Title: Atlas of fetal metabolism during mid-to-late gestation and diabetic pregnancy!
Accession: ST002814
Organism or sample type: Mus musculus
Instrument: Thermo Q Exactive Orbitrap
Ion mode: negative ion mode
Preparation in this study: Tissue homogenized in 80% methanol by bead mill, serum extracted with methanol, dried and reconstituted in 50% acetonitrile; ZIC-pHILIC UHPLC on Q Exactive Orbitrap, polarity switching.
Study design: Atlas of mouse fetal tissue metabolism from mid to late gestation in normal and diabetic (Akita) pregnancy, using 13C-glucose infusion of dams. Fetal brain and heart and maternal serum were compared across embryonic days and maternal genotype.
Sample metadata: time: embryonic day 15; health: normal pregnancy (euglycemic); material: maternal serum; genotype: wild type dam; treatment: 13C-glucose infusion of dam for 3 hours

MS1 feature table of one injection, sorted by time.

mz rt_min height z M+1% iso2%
434.8405 16.14 3.8e4 - - -
330.8793 16.14 3.6e4 - - -
418.8645 16.14 3.5e4 - - -
283.9052 16.14 3.2e4 - - -
436.8429 16.14 3.1e4 - - -
378.8719 16.14 2.9e4 - - -
258.9082 16.14 2.6e4 - - -
74.0232 16.14 2.5e4 - - -
238.9120 16.14 2.4e4 - - -
356.8834 16.20 8.9e4 - - -
344.8752 16.20 8.6e4 - - -
336.8871 16.20 8.6e4 - - -
389.8686 16.20 7.3e4 - - -
303.9011 16.20 7.2e4 - - -
364.8713 16.20 7.0e4 - - -
450.8399 16.20 6.7e4 - - -
409.8652 16.20 6.4e4 - - -
397.8570 16.20 6.0e4 - - -
462.8474 16.20 6.0e4 - - -
373.8837 16.20 5.9e4 - - -
311.8898 16.20 5.7e4 - - -
515.8287 16.20 5.2e4 - - -
503.8210 16.20 4.9e4 - - -
522.8035 16.20 3.5e4 - - -
160.9478 16.20 2.6e4 - - -
482.8244 16.20 2.4e4 - - -
313.9010 16.20 2.4e4 - - -
406.8686 16.20 2.4e4 - - -
94.9693 16.20 1.8e4 - - -
134.0456 16.20 1.3e4 - - -
182.8952 16.25 6.6e4 - - -
495.8328 16.25 5.4e4 - - -
505.8318 16.25 5.3e4 - - -
452.8505 16.25 4.9e4 - - -
419.8647 16.25 4.9e4 - - -
609.7852 16.25 3.7e4 - - -
182.9790 16.25 2.6e4 - - -
94.9546 16.25 1.6e4 - - -
754.0788 16.31 1.4e5 - - -
182.9547 16.31 8.1e4 - - -
82.9727 16.36 1.7e5 - - -
683.4361 16.36 1.4e5 - - -
134.9838 16.36 1.3e5 - - -
789.4005 16.36 1.2e5 - - -
838.0530 16.36 1.1e5 - - -
767.4097 16.36 9.6e4 - - -
860.0426 16.36 8.7e4 - - -
160.9631 16.36 7.6e4 - - -
739.7559 16.36 4.2e4 - - -
100.9939 16.43 4.2e5 - - -
188.9271 16.43 3.1e5 - - -
844.7191 16.43 1.3e5 - - -
182.9349 16.43 1.1e5 - - -
760.7490 16.43 9.1e4 - - -
873.3737 16.43 8.4e4 - - -
686.2726 16.43 7.5e4 - - -
146.0231 16.43 5.5e4 - - -
580.8101 16.43 4.3e4 - - -
100.9726 16.48 5.6e5 - - -
188.8681 16.48 4.9e5 - - -
123.0031 16.48 3.2e5 - - -
200.9558 16.48 2.7e5 - - -
122.9847 16.48 1.9e5 - - -
140.9320 16.48 1.8e5 - - -
877.7030 16.48 1.8e5 - - -
791.7355 16.48 1.6e5 - - -
372.8911 16.48 1.6e5 - - -
855.7213 16.48 7.2e4 - - -
685.7708 16.54 5.4e5 - - -
229.0242 16.54 4.9e5 - - -
228.8393 16.54 4.3e5 - - -
204.9690 16.54 3.6e5 - - -
526.8248 16.54 3.4e5 - - -
294.9551 16.54 3.3e5 - - -
738.7525 16.54 3.3e5 - - -
100.9577 16.54 3.2e5 - - -
771.7392 16.54 3.1e5 - - -
228.8891 16.54 3.1e5 - - -
166.9784 16.54 2.9e5 - - -
122.9473 16.54 2.5e5 - - -
162.9803 16.54 2.5e5 - - -
303.9079 16.54 2.4e5 - - -
334.9585 16.54 2.4e5 - - -
206.9820 16.54 2.3e5 - - -
601.8029 16.54 2.1e5 - - -
140.9936 16.54 2.1e5 - - -
266.9280 16.54 1.9e5 - - -
188.9025 16.54 1.9e5 - - -
184.9924 16.54 1.8e5 - - -
100.9699 16.54 1.7e5 - - -
802.7369 16.54 1.6e5 - - -
206.8701 16.54 1.6e5 - - -
568.8299 16.54 1.5e5 - - -
162.9034 16.54 1.5e5 - - -
131.9662 16.54 1.5e5 - - -
207.0291 16.54 1.4e5 - - -
162.9661 16.54 1.3e5 - - -
166.9616 16.54 1.3e5 - - -
666.2772 16.54 1.3e5 - - -
897.6999 16.54 1.2e5 - - -
143.0309 16.54 1.1e5 - - -
416.8970 16.54 1.1e5 - - -
296.9176 16.54 1.1e5 - - -
144.9923 16.54 1.1e5 - - -
732.0898 16.54 1.0e5 - - -
84.9891 16.54 9.4e4 - - -
183.0291 16.54 8.9e4 - - -
643.7938 16.54 8.6e4 - - -
813.7310 16.54 8.5e4 - - -
91.6365 16.54 7.8e4 - - -
144.9275 16.54 7.1e4 - - -
453.8478 16.59 5.5e5 - - -
187.9538 16.59 5.5e5 1 22 -
295.4039 16.59 5.5e5 - - -
100.9569 16.59 4.6e5 - - -
293.9184 16.59 4.5e5 - - -
632.7885 16.59 4.3e5 - - -
654.7848 16.59 4.2e5 - - -
652.7860 16.59 4.2e5 - - -
147.9611 16.59 3.8e5 - - -
590.8117 16.59 3.5e5 - - -
908.7031 16.59 3.3e5 - - -
270.9412 16.59 3.0e5 - - -
389.8757 16.59 2.7e5 - - -
166.9319 16.59 2.7e5 - - -
250.9385 16.59 2.5e5 - - -
166.8983 16.59 2.2e5 - - -
166.9633 16.59 2.2e5 - - -
310.9337 16.59 2.1e5 - - -
462.8659 16.59 1.9e5 - - -
256.9256 16.59 1.9e5 - - -
134.9713 16.59 1.9e5 - - -
166.9483 16.59 1.9e5 - - -
184.9384 16.59 1.8e5 - - -
674.7941 16.59 1.7e5 - - -
270.9778 16.59 1.7e5 - - -
205.9645 16.59 1.6e5 - - -
758.7493 16.59 1.5e5 - - -
150.9608 16.59 1.4e5 - - -
184.8996 16.59 1.4e5 - - -
376.9049 16.59 1.3e5 - - -
183.0236 16.59 1.2e5 - - -
100.9897 16.59 1.2e5 - - -
205.0054 16.59 1.2e5 - - -
749.7570 16.59 1.1e5 - - -
99.0047 16.59 1.1e5 - - -
168.9714 16.59 1.1e5 - - -
431.8660 16.59 1.1e5 - - -
202.9512 16.59 1.1e5 - - -
719.2601 16.59 1.0e5 - - -
144.9546 16.59 9.3e4 - - -
100.2170 16.59 7.8e4 - - -
366.8835 16.59 7.3e4 - - -
83.7239 16.59 7.0e4 - - -
633.2915 16.59 6.7e4 - - -
122.9706 16.65 5.4e5 - - -
122.9612 16.65 4.6e5 - - -
183.9824 16.65 4.1e5 - - -
229.0206 16.65 3.8e5 - - -
359.8902 16.65 3.6e5 - - -
620.7806 16.65 3.5e5 - - -
188.9306 16.65 3.4e5 - - -
294.9603 16.65 2.9e5 - - -
295.0359 16.65 2.9e5 - - -
123.9999 16.65 2.7e5 - - -
164.9765 16.65 2.6e5 - - -
449.8587 16.65 2.5e5 - - -
399.8818 16.65 2.5e5 - - -
122.9719 16.65 2.5e5 - - -
190.9535 16.65 2.5e5 - - -
182.9873 16.65 2.4e5 - - -
383.8873 16.65 2.2e5 - - -
188.9492 16.65 2.1e5 - - -
334.9651 16.65 2.1e5 - - -
162.9823 16.65 2.0e5 - - -
81.9894 16.65 2.0e5 - - -
228.9459 16.65 1.8e5 - - -
122.9573 16.65 1.8e5 - - -
140.9955 16.65 1.7e5 - - -
400.9584 16.65 1.7e5 - - -
180.9594 16.65 1.6e5 - - -
140.9592 16.65 1.6e5 - - -
207.0261 16.65 1.5e5 - - -
401.0754 16.65 1.4e5 - - -
228.9061 16.65 1.4e5 - - -
141.0205 16.65 1.4e5 - - -
165.0129 16.65 1.4e5 - - -
206.9587 16.65 1.3e5 - - -
163.9925 16.65 1.2e5 - - -
332.8994 16.65 1.2e5 - - -
73.7257 16.65 1.1e5 - - -
506.8496 16.65 9.3e4 - - -
438.8632 16.65 8.5e4 - - -
746.7473 16.65 8.2e4 - - -
734.7315 16.70 5.2e5 - - -
188.9686 16.70 4.4e5 - - -
946.6601 16.70 4.0e5 - - -
122.9622 16.70 3.7e5 - - -
228.9718 16.70 3.5e5 - - -
673.7624 16.70 2.9e5 - - -
668.7602 16.70 2.8e5 - - -
567.7987 16.70 2.7e5 - - -
166.9807 16.70 2.6e5 - - -
228.9564 16.70 2.3e5 - - -
188.9625 16.70 2.0e5 - - -
184.9950 16.70 1.7e5 - - -
524.8026 16.70 1.6e5 - - -
397.8613 16.70 1.6e5 - - -
376.3691 16.70 1.6e5 - - -
122.9766 16.70 1.4e5 - - -
228.9793 16.70 1.2e5 - - -
144.9935 16.70 1.2e5 - - -
91.2425 16.70 1.1e5 - - -
122.9454 16.70 1.1e5 - - -
145.0199 16.70 8.6e4 - - -
302.8894 16.75 4.2e5 - - -
359.8689 16.75 4.0e5 - - -
856.6690 16.75 3.8e5 - - -
458.8309 16.75 2.6e5 - - -
188.9740 16.75 1.3e5 - - -
122.9732 16.75 1.2e5 - - -
167.0146 16.75 1.1e5 - - -
99.0411 16.75 1.1e5 - - -
253.9049 16.80 4.6e5 - - -
766.6795 16.80 3.7e5 - - -
204.9450 16.80 3.4e5 - - -
474.8039 16.80 3.1e5 - - -
204.9038 16.80 2.6e5 - - -
101.0117 16.80 2.6e5 - - -
540.7761 16.80 2.5e5 - - -
269.9000 16.80 2.0e5 - - -
100.9770 16.80 1.1e5 - - -
204.9518 16.80 6.7e4 - - -
266.9126 16.86 5.2e5 - - -
594.7435 16.86 4.0e5 - - -
660.7157 16.86 4.0e5 - - -
440.8005 16.86 3.5e5 - - -
472.8310 16.86 3.5e5 - - -
676.6893 16.86 3.3e5 - - -
638.7335 16.86 2.3e5 - - -
556.7495 16.86 2.2e5 - - -
782.6536 16.86 2.2e5 - - -
490.7780 16.86 2.1e5 - - -
375.8427 16.86 2.0e5 - - -
100.9880 16.86 1.9e5 - - -
390.8478 16.86 1.9e5 - - -
163.9351 16.86 1.8e5 - - -
182.9360 16.86 1.7e5 - - -
182.9212 16.86 1.5e5 - - -
244.8638 16.86 1.5e5 - - -
244.8029 16.86 1.2e5 - - -
203.9279 16.86 1.1e5 - - -
189.9311 16.86 1.1e5 - - -
488.8058 16.91 4.6e5 - - -
366.8671 16.91 3.2e5 - - -
670.6814 16.91 2.9e5 - - -
158.9485 16.91 2.9e5 - - -
654.7075 16.91 2.6e5 - - -
610.7174 16.91 2.5e5 - - -
428.8036 16.91 2.5e5 - - -
692.6631 16.91 2.4e5 - - -
309.8712 16.91 2.4e5 - - -
550.7417 16.91 2.4e5 - - -
506.7516 16.91 2.3e5 - - -
814.6008 16.91 2.3e5 - - -
572.7237 16.91 2.3e5 - - -
510.7873 16.91 2.2e5 - - -
798.6278 16.91 2.2e5 - - -
456.7748 16.91 2.1e5 - - -
632.7250 16.91 2.1e5 - - -
534.7680 16.91 1.9e5 - - -
181.9458 16.91 1.9e5 - - -
626.6910 16.91 1.8e5 - - -
610.7437 16.91 1.8e5 - - -
387.8188 16.91 1.7e5 - - -
391.8170 16.91 1.6e5 - - -
212.9567 16.91 1.5e5 - - -
72.9610 16.91 1.5e5 - - -
490.8038 16.91 1.4e5 - - -
431.8087 16.91 1.4e5 - - -
271.8771 16.91 1.1e5 - - -
285.8738 16.91 1.1e5 - - -
264.8749 16.91 8.9e4 - - -
198.9611 16.91 7.5e4 - - -
586.6993 16.97 5.3e5 - - -
269.8790 16.97 4.8e5 - - -
360.8344 16.97 4.5e5 - - -
244.9302 16.97 4.5e5 - - -
520.7275 16.97 3.9e5 - - -
526.7614 16.97 3.5e5 - - -
138.9570 16.97 3.1e5 - - -
566.7158 16.97 2.5e5 - - -
204.9417 16.97 2.4e5 - - -
648.6994 16.97 2.2e5 - - -
204.8782 16.97 2.1e5 - - -
182.9557 16.97 2.1e5 - - -
686.6556 16.97 2.0e5 - - -
194.9064 16.97 2.0e5 - - -
588.6972 16.97 2.0e5 - - -
240.8946 16.97 1.6e5 - - -
325.8449 16.97 1.6e5 - - -
708.6371 16.97 1.5e5 - - -
830.5760 16.97 1.4e5 - - -
180.9505 16.97 1.3e5 - - -
216.9295 16.97 1.3e5 - - -
182.9382 16.97 1.2e5 - - -
642.6654 16.97 1.1e5 - - -
808.5932 16.97 1.1e5 - - -
672.6795 16.97 1.0e5 - - -
528.7599 16.97 1.0e5 - - -
260.9214 16.97 9.5e4 - - -
362.8325 16.97 9.0e4 - - -
182.8971 16.97 9.0e4 - - -
199.9565 16.97 8.9e4 - - -
846.5482 16.97 8.8e4 - - -
468.7580 16.97 8.5e4 - - -
260.7678 16.97 8.3e4 - - -
100.9630 16.97 8.3e4 - - -
726.6735 16.97 8.0e4 - - -
112.9603 16.97 7.9e4 - - -
482.7978 16.97 7.0e4 - - -
400.7880 17.02 5.7e5 - - -
116.9243 17.02 5.1e5 - - -
482.7333 17.02 5.0e5 - - -
285.8529 17.02 4.7e5 - - -
580.6912 17.02 4.3e5 - - -
115.9739 17.02 4.1e5 - - -
203.9069 17.02 3.7e5 - - -
444.7776 17.02 3.4e5 - - -
602.6732 17.02 3.3e5 - - -
542.7354 17.02 3.2e5 - - -
138.8965 17.02 3.0e5 - - -
220.7992 17.02 2.5e5 - - -
146.9846 17.02 2.4e5 - - -
141.9719 17.02 2.4e5 - - -
220.8747 17.02 2.2e5 - - -
582.6898 17.02 2.1e5 - - -
626.7174 17.02 2.0e5 - - -
604.6715 17.02 2.0e5 - - -
98.9470 17.02 2.0e5 - - -
664.6736 17.02 1.9e5 - - -
384.8400 17.02 1.8e5 - - -
604.7356 17.02 1.7e5 - - -
536.7016 17.02 1.7e5 - - -
522.7514 17.02 1.7e5 - - -
224.8821 17.02 1.7e5 - - -
220.8773 17.02 1.6e5 - - -
72.9516 17.02 1.6e5 - - -
160.8935 17.02 1.6e5 - - -
506.7775 17.02 1.6e5 - - -
182.8644 17.02 1.5e5 - - -
160.9690 17.02 1.5e5 - - -
72.9747 17.02 1.5e5 - - -
280.8486 17.02 1.4e5 - - -
666.6718 17.02 1.4e5 - - -
198.8291 17.02 1.3e5 - - -
522.7260 17.02 1.3e5 - - -
341.8188 17.02 1.2e5 - - -
116.9402 17.02 1.2e5 - - -
544.7342 17.02 1.2e5 - - -
198.9326 17.02 1.1e5 - - -
644.6898 17.02 1.1e5 - - -
159.9638 17.02 1.1e5 - - -
407.7903 17.02 1.0e5 - - -
658.6650 17.02 1.0e5 - - -
287.8510 17.02 9.9e4 - - -
301.8476 17.02 9.6e4 - - -
138.9618 17.02 9.6e4 - - -
786.6112 17.02 9.4e4 - - -
160.9541 17.02 9.4e4 - - -
620.6452 17.02 8.3e4 - - -
560.7077 17.02 7.8e4 - - -
182.9091 17.02 7.4e4 - - -
402.7859 17.02 7.0e4 - - -
138.9170 17.02 6.8e4 - - -
520.7533 17.08 5.1e5 - - -
496.7091 17.08 4.6e5 - - -
177.9298 17.08 3.2e5 - - -
116.9539 17.08 2.9e5 - - -
242.8938 17.08 2.9e5 - - -
460.7514 17.08 2.7e5 - - -
416.7620 17.08 2.7e5 - - -
376.8083 17.08 2.6e5 - - -
376.7695 17.08 2.6e5 - - -
360.8601 17.08 2.4e5 - - -
498.7071 17.08 2.4e5 - - -
220.9230 17.08 2.2e5 - - -
558.7091 17.08 2.2e5 - - -
642.6914 17.08 2.2e5 - - -
256.8689 17.08 2.2e5 - - -
620.7098 17.08 1.9e5 - - -
400.8136 17.08 1.7e5 - - -
160.9711 17.08 1.6e5 - - -
301.8267 17.08 1.5e5 - - -
618.6468 17.08 1.4e5 - - -
72.9751 17.08 1.4e5 - - -
680.6470 17.08 1.4e5 - - -
160.9417 17.08 1.3e5 - - -
160.9408 17.08 1.3e5 - - -
174.9226 17.08 1.2e5 - - -
